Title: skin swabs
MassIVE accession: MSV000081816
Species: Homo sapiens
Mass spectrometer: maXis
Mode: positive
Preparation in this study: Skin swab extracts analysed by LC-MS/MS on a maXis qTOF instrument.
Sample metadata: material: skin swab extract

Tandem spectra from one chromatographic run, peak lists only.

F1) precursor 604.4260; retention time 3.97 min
103.035	8
103.084	10
133.091	9
147.103	11
203.998	7
224.162	8
261.131	7
298.034	7
300.894	9
423.291	9
557.749	7
574.253	8
582.005	8
587.395	22
588.281	9
588.413	15
602.435	7
604.421	100

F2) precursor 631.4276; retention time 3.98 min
89.062	88
103.075	36
117.090	68
133.087	100
147.100	50
164.106	50
177.113	72
227.117	41
239.160	41
252.133	45
275.159	40
287.688	56
293.203	38
315.124	42
333.871	41
397.250	38
530.727	43
614.143	38

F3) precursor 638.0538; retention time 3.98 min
86.093	25
89.056	25
114.091	36
133.085	100
165.097	24
177.113	85
221.140	72
259.037	28
265.158	24
266.179	28
309.199	24
323.109	24
331.707	23
576.170	28
590.019	26
618.830	24
622.246	33
635.671	26

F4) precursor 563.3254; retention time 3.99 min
89.061	37
133.086	55
159.103	25
160.038	30
174.002	28
193.048	54
237.078	100
238.079	24
251.119	34
255.104	35
265.171	34
267.726	33
284.129	31
322.982	25
390.831	26
530.388	25
560.421	30
561.338	45

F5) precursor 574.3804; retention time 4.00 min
158.094	18
160.049	22
193.050	100
201.081	14
228.119	13
233.857	13
237.076	64
286.200	18
315.702	17
373.075	15
504.266	28
529.311	16
539.492	14
540.002	15
552.265	14
557.366	37
567.366	21
569.310	15

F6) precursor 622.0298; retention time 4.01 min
89.060	5
133.086	11
193.047	13
249.134	5
267.941	5
369.973	5
373.191	5
393.969	8
413.981	6
457.988	5
478.002	7
540.010	11
543.547	6
583.287	5
588.298	6
618.319	5
619.997	6
622.031	100

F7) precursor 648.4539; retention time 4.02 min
84.047	18
104.998	19
117.092	31
133.086	31
176.173	28
193.052	14
245.024	22
255.150	16
260.121	19
277.948	17
395.076	15
397.241	15
503.239	17
533.776	20
605.311	19
606.298	14
646.474	16
648.452	100

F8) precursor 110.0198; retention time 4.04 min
77.997	20
87.004	77
98.015	28
99.014	28
110.019	100

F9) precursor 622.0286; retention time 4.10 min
177.115	14
191.118	8
216.929	11
243.937	9
289.936	9
290.929	14
309.942	9
312.935	8
316.940	13
330.949	15
331.955	10
353.949	9
413.969	16
415.965	13
416.999	13
496.005	11
540.003	20
622.030	100

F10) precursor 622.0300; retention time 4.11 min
80.028	10
133.086	20
182.977	8
221.134	7
311.008	8
327.955	7
330.938	7
331.951	7
334.946	7
368.147	8
371.964	7
395.966	7
438.211	13
445.273	12
475.984	17
518.009	7
558.025	9
622.034	100

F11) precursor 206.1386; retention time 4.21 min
170.117	24
206.139	100

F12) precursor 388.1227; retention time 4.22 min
121.026	100
147.103	9
181.089	8
182.977	9
210.950	15
232.127	13
253.028	11
255.033	13
260.171	8
282.100	8
290.219	9
313.077	23
314.972	11
336.097	8
347.863	12
369.236	8
373.036	8
374.028	8

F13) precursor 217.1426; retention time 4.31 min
101.060	22
124.122	17
125.091	2
183.135	10
194.922	13
199.059	12
199.124	21
201.150	9
202.119	19
217.146	100

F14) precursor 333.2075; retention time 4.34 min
117.058	10
155.086	11
171.078	21
175.099	14
187.107	11
188.080	11
203.104	39
204.105	15
215.110	16
216.112	15
226.933	10
243.172	9
254.163	10
257.191	14
269.194	17
273.155	12
317.222	14
331.191	100

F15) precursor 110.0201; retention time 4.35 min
87.000	27
99.010	20
110.019	100

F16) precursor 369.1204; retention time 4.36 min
104.071	36
133.085	27
160.086	27
172.086	37
227.071	27
257.102	28
259.119	100
259.219	27
273.115	21
305.073	83
306.129	24
306.208	21
316.153	32
329.886	29
333.204	44
351.282	22
352.244	37
367.194	25

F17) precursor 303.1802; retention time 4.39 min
145.145	21
197.139	23
199.073	22
199.112	100
229.861	45
241.100	30
245.040	36
257.153	14
258.169	24
259.207	21
260.061	22
284.215	5
285.223	31
287.197	24

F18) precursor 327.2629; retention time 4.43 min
117.071	9
209.161	9
212.989	6
235.988	10
258.080	8
267.278	9
268.121	8
273.191	7
283.227	5
285.268	9
295.836	5
305.126	11
325.106	10
325.188	7
327.265	100

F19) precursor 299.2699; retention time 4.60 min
220.928	2
226.162	13
226.215	100
227.217	28
231.138	9
237.999	17
240.230	5
241.121	15
244.074	9
270.238	51
279.229	12
281.079	14
281.256	13
284.143	12
299.274	34

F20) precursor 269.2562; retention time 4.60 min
121.098	24
137.135	25
161.094	25
233.193	32
251.159	21
251.202	38
251.227	14
252.198	21
252.236	24
269.253	100

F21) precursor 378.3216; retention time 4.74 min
103.083	5
117.051	6
146.114	4
155.060	4
176.127	9
210.157	5
242.167	4
242.249	14
286.273	7
287.277	4
289.077	5
300.291	4
315.194	5
317.216	8
330.290	5
355.100	4
376.303	7
378.319	100

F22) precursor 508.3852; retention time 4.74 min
118.094	78
194.127	81
205.151	73
219.889	79
221.145	77
251.173	78
275.131	73
299.717	70
314.270	75
315.289	79
324.229	68
361.210	74
373.079	67
375.189	85
407.181	72
411.733	100
462.345	73
484.819	84

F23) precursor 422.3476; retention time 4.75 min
89.054	1
99.085	1
132.078	1
147.100	2
211.219	1
228.121	1
271.207	1
278.139	2
286.274	11
287.278	2
330.295	3
344.332	2
346.306	1
380.218	1
387.228	2
418.133	1
420.336	2
422.347	100

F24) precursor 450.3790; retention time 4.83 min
89.073	3
133.086	3
189.169	3
249.177	3
256.265	14
264.156	3
300.290	30
321.255	8
355.704	3
388.338	22
389.349	6
414.299	17
415.303	6
423.220	3
432.313	4
432.367	4
433.321	4
450.379	100

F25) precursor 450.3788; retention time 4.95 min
165.120	4
205.142	3
212.238	17
218.117	3
240.228	5
254.243	4
263.147	3
268.127	4
285.138	4
287.225	3
306.209	4
330.703	4
384.232	3
413.226	5
431.150	3
431.201	4
448.361	3
450.378	100

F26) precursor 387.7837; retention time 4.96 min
89.058	100
103.042	30
130.083	32
133.086	72
161.116	35
166.057	26
181.097	36
226.257	30
237.246	28
250.997	32
304.242	42
326.172	26
335.257	31
342.292	31
356.767	31
362.276	32
362.311	40
374.323	30

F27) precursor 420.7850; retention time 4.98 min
133.084	47
183.170	52
191.129	64
238.955	78
256.257	64
268.226	50
277.170	62
300.162	57
313.203	69
319.234	62
326.172	70
335.205	100
355.238	66
368.724	60
372.726	59
396.261	51
406.313	67
410.288	96

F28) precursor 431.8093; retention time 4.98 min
89.059	100
90.061	16
103.076	17
133.084	24
170.152	17
177.112	18
226.249	26
228.119	89
229.130	17
232.187	17
290.726	53
293.096	16
304.247	31
312.745	22
321.246	19
362.311	17
418.344	16
431.814	18

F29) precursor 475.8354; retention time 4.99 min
89.059	90
115.079	28
116.087	35
133.087	51
148.107	30
175.140	29
177.110	45
187.097	34
228.122	39
228.197	42
257.224	36
269.214	29
291.225	29
324.330	37
415.709	33
465.804	31
468.349	29
475.831	100

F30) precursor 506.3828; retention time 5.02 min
103.042	29
116.078	34
125.095	26
133.092	41
149.095	31
187.148	35
193.050	38
229.187	25
253.146	27
291.230	27
312.283	31
337.265	27
393.281	29
407.335	85
429.330	30
435.344	30
449.018	28
453.335	100

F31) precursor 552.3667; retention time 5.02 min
133.085	3
149.023	30
149.066	3
150.027	2
193.049	100
194.053	15
195.055	5
228.117	3
341.061	5
385.091	43
386.094	12
387.099	4
511.344	15
512.329	4
533.106	20
534.109	3
550.627	2
552.361	3

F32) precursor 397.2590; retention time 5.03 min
98.982	20
99.079	18
99.991	22
109.100	19
161.136	31
220.172	22
247.140	23
254.068	19
267.120	32
273.215	19
285.134	60
313.024	20
357.203	100
358.210	26
359.216	23
361.275	20
379.321	21
395.282	34

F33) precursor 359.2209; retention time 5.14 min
118.156	12
165.058	39
171.112	5
197.137	33
215.809	23
243.171	23
246.088	16
254.203	24
257.187	27
276.909	18
281.345	5
296.199	19
305.218	13
340.222	18
357.199	100
357.256	25
357.326	22

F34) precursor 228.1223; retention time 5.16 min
126.096	57
137.969	86
151.147	62
157.164	12
187.103	100
191.183	38
205.039	32

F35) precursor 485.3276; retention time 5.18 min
115.072	16
123.081	15
173.081	20
177.117	16
189.170	17
201.152	20
205.157	19
287.128	17
311.143	19
391.294	18
432.149	15
447.128	19
447.252	15
461.285	15
471.264	20
476.326	19
483.295	25
485.325	100

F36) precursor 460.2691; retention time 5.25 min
119.085	70
124.081	6
135.078	19
136.080	6
147.099	7
162.031	7
177.115	7
205.149	6
231.208	7
245.156	6
270.242	23
281.137	14
356.153	7
360.286	7
393.095	6
415.216	100
416.220	17
460.266	57

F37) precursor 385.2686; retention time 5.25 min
126.076	3
175.109	3
184.958	2
185.091	100
186.094	13
187.101	3
203.100	29
203.162	2
204.107	2
230.887	2
236.022	3
245.033	3
255.227	3
322.266	3
323.168	3
345.315	3
368.340	2
385.273	29

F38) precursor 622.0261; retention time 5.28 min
87.040	5
89.059	12
102.067	5
168.106	7
201.112	5
237.171	6
243.160	5
263.206	6
270.915	5
280.062	9
335.215	6
389.195	5
433.244	5
540.010	5
619.188	13
619.404	13
620.411	6
622.028	100

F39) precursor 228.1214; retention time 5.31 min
135.117	18
163.145	9
163.940	16
175.142	6
190.091	3
211.145	15
225.008	7
228.120	100

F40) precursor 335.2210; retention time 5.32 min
121.104	33
125.093	27
151.108	44
160.124	41
179.069	28
183.116	31
191.240	25
255.209	54
259.166	59
259.209	31
272.209	30
273.207	28
273.219	29
287.199	100
301.213	29
317.210	48
319.232	97
320.232	26

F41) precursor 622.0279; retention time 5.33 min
133.079	8
184.048	8
189.109	6
221.131	6
272.135	6
274.931	8
289.941	7
350.161	6
351.200	6
351.956	6
353.217	7
458.003	7
498.261	8
539.958	6
541.022	11
618.406	7
619.436	6
622.026	100

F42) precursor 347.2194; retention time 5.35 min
147.117	5
187.152	5
199.149	5
227.161	4
274.151	5
287.204	4
289.148	3
295.149	6
299.121	5
303.238	3
309.061	4
313.176	3
327.253	4
330.258	5
332.317	6
336.184	5
345.206	4
347.217	100

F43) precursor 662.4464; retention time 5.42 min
133.084	6
177.112	6
208.091	6
227.226	6
228.127	6
239.085	5
266.153	5
293.213	5
325.142	6
327.175	7
374.059	7
452.797	6
499.150	6
618.173	5
619.203	6
658.868	7
660.482	6
662.441	100

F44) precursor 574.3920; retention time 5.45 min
89.057	16
117.056	7
141.090	9
193.028	9
228.118	12
253.174	8
280.091	9
337.123	8
339.672	7
341.170	13
344.681	10
361.203	8
393.203	9
532.268	9
567.373	18
572.348	15
572.635	7
574.390	100

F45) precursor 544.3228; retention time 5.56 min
101.094	8
112.082	9
117.089	9
133.088	17
177.093	9
207.128	9
225.056	8
226.115	9
228.120	100
229.124	24
321.177	19
336.225	11
339.179	8
482.029	8
498.513	10
510.017	13
510.491	9
521.507	8

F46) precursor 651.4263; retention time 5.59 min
173.122	17
240.238	17
289.216	17
331.213	20
333.202	16
335.224	100
339.192	26
418.211	26
421.087	16
473.150	21
481.257	16
486.305	17
505.297	19
509.226	23
515.874	20
532.307	16
649.386	17
649.452	19

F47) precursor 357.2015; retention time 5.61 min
130.044	17
181.197	15
230.201	17
245.145	22
249.218	17
255.154	17
256.178	12
273.179	11
279.035	15
288.131	18
320.235	12
321.248	10
333.302	14
339.193	16
339.263	9
354.089	13
355.216	11
357.196	100

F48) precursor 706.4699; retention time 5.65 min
117.093	5
129.101	5
132.066	5
133.082	5
184.069	5
254.244	7
281.106	5
337.148	5
342.226	5
342.886	5
347.188	5
351.169	5
353.219	5
558.271	5
666.618	5
685.318	5
704.445	5
706.473	100

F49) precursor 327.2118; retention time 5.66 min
131.103	15
174.992	20
189.017	15
209.129	13
211.146	19
230.162	15
230.219	17
237.111	12
253.194	17
262.238	13
264.071	13
269.156	17
274.219	12
275.201	11
293.204	14
304.863	12
309.240	19
327.216	100

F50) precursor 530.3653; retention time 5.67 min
87.060	5
89.059	11
99.984	5
123.114	6
183.119	5
191.186	5
203.070	5
228.123	18
255.207	5
285.203	6
327.192	9
340.110	6
406.260	5
409.324	5
453.342	5
491.107	5
528.428	7
530.364	100

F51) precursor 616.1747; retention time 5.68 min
187.113	15
188.104	10
199.171	10
230.140	8
282.271	10
283.206	10
301.180	13
303.192	11
314.266	39
315.202	22
315.269	9
497.144	15
498.146	35
499.147	25
557.162	53
558.171	23
596.429	14
616.177	100

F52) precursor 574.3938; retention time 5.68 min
112.084	6
125.134	8
159.110	6
177.110	8
185.163	6
187.119	6
258.014	6
258.278	14
261.127	13
291.256	6
312.140	6
315.196	9
496.211	7
507.321	7
546.331	5
571.351	6
572.435	20
574.393	100

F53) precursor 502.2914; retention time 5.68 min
133.084	40
157.069	46
186.112	88
187.148	63
188.152	61
202.168	68
247.173	59
249.152	39
283.183	42
384.332	56
403.217	38
437.306	74
453.296	39
455.311	57
456.336	39
484.302	44
499.337	40
500.305	100

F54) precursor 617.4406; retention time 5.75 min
131.066	5
161.119	5
295.220	7
297.205	100
298.206	16
319.225	4
340.157	4
341.211	21
342.208	15
343.190	9
343.222	19
345.225	6
361.232	7
498.147	16
499.159	5
500.148	5
557.164	24
558.165	5

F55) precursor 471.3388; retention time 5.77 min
89.060	16
115.996	15
123.120	17
175.095	18
187.109	21
213.177	19
227.077	16
247.172	17
324.232	23
345.150	18
419.258	18
419.315	21
423.313	16
428.332	28
435.320	33
453.330	16
469.429	20
471.344	100

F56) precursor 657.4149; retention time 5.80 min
129.102	12
133.085	14
265.176	15
323.201	15
337.250	18
339.193	85
340.191	23
341.207	100
342.222	12
497.150	11
498.146	11
499.156	13
557.160	35
558.173	21
566.680	12
616.176	76
618.177	11
655.335	11

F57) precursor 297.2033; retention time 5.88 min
83.085	92
105.069	77
113.096	100
131.093	58
139.109	46
153.090	53
211.166	68
237.164	56
238.097	92
239.232	66
254.278	52
256.000	67
263.141	53
275.101	82
281.238	79
283.028	92
295.153	69
295.219	69

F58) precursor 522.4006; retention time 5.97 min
212.236	5
240.231	100
241.234	18
242.237	1
284.261	1
372.315	3
450.376	1
478.374	12
479.372	1
494.405	5
496.412	1
522.399	62

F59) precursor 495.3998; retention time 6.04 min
89.059	1
212.238	3
221.136	1
228.118	1
240.230	17
241.235	3
254.246	100
255.250	42
256.253	5
448.368	3
450.376	3
478.373	15
479.374	7
480.373	1
492.388	15
493.393	13
495.406	1

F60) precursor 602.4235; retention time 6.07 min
131.068	1
133.085	2
171.172	1
172.095	1
177.109	2
198.124	1
233.188	2
255.251	1
258.166	1
349.184	7
350.186	1
353.214	1
399.324	1
485.126	1
557.169	1
582.445	1
600.467	4
602.423	100

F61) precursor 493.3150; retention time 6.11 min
119.086	2
122.068	3
169.112	2
171.070	2
254.246	19
255.256	4
275.188	3
356.276	3
394.736	2
422.248	2
431.781	2
433.251	2
451.203	2
453.336	2
473.323	2
490.358	3
491.335	2
493.314	100

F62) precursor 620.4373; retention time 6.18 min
102.069	15
145.119	15
147.108	18
161.039	16
177.113	20
191.125	16
213.140	16
233.188	33
235.110	21
277.216	29
448.264	17
472.360	19
499.150	16
499.351	27
605.428	27
618.037	21
618.709	15
620.441	100

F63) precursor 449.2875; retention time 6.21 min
87.085	5
117.093	3
131.106	4
161.121	3
175.113	5
191.127	3
229.218	4
240.239	4
254.259	4
337.161	4
355.292	11
371.252	6
383.159	4
425.200	3
435.238	3
441.320	5
447.356	3
449.287	100

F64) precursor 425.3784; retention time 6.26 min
89.057	20
163.154	42
172.124	27
189.161	24
196.078	24
201.162	24
203.178	62
204.183	24
207.170	23
215.178	21
217.188	25
227.200	34
239.176	30
361.228	20
371.228	25
407.334	100
408.391	37
425.384	49

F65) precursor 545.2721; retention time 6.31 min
133.092	1
177.112	3
247.208	1
283.177	2
413.682	1
422.386	2
425.323	4
426.328	2
441.320	1
465.313	2
465.377	9
466.384	2
501.252	2
502.248	2
527.375	1
537.857	1
542.420	3
545.272	100

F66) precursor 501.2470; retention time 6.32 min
127.146	4
133.085	4
166.089	2
177.112	3
195.117	2
239.150	8
241.158	2
271.258	2
311.208	3
381.289	2
397.109	2
421.352	36
422.362	12
481.373	5
482.374	3
493.837	4
498.401	4
501.246	100

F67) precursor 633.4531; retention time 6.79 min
177.116	4
191.129	3
229.218	2
234.166	2
247.184	2
254.247	2
281.179	2
317.206	2
321.247	2
381.260	2
454.763	3
462.296	2
462.943	2
581.348	2
631.422	3
631.472	2
631.733	3
633.456	100

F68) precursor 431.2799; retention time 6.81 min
89.059	15
133.083	23
161.116	11
177.115	15
195.137	14
217.103	11
269.207	17
273.251	14
283.218	12
293.130	11
311.080	11
329.178	16
377.076	12
383.184	12
415.289	11
429.266	16
429.314	50
431.275	100

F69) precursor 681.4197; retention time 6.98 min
127.146	2
133.084	3
183.058	2
208.144	3
215.203	3
219.160	5
220.072	4
228.121	3
230.153	4
249.218	3
259.179	2
479.310	3
506.192	3
571.353	3
611.815	2
677.761	3
679.469	10
681.421	100

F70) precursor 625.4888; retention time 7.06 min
147.100	33
175.135	24
185.153	47
185.189	100
189.150	30
205.155	26
229.216	91
243.233	29
263.183	27
273.248	29
287.262	68
345.305	44
621.920	35
622.034	66
623.034	37
623.364	51
623.393	36
625.486	67

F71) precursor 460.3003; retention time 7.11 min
147.119	19
160.145	17
175.147	18
181.157	18
235.152	22
238.188	19
261.129	22
281.053	16
299.060	20
351.198	47
351.700	17
422.348	19
439.359	28
440.362	20
457.356	24
457.397	19
458.328	17
460.294	100

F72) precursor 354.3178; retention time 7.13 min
75.024	12
97.104	16
99.065	10
100.058	14
103.055	11
117.074	20
147.090	19
160.089	14
169.139	11
187.109	16
205.193	14
218.034	12
331.300	60
333.051	13
338.342	17
349.313	25
351.320	16
354.321	100

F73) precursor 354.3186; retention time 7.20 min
85.099	13
135.082	14
135.123	13
140.087	12
169.964	13
192.171	11
200.028	15
217.035	18
256.219	10
309.157	11
313.149	21
313.289	10
331.170	12
331.301	65
332.302	40
332.348	10
352.221	13
354.319	100

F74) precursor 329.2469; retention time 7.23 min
95.083	40
99.112	27
109.098	29
161.134	20
171.115	29
193.120	26
215.182	23
225.043	23
239.233	100
241.152	20
253.149	21
257.249	23
313.271	52
313.316	20
318.231	24
327.219	24
327.275	22
329.243	53
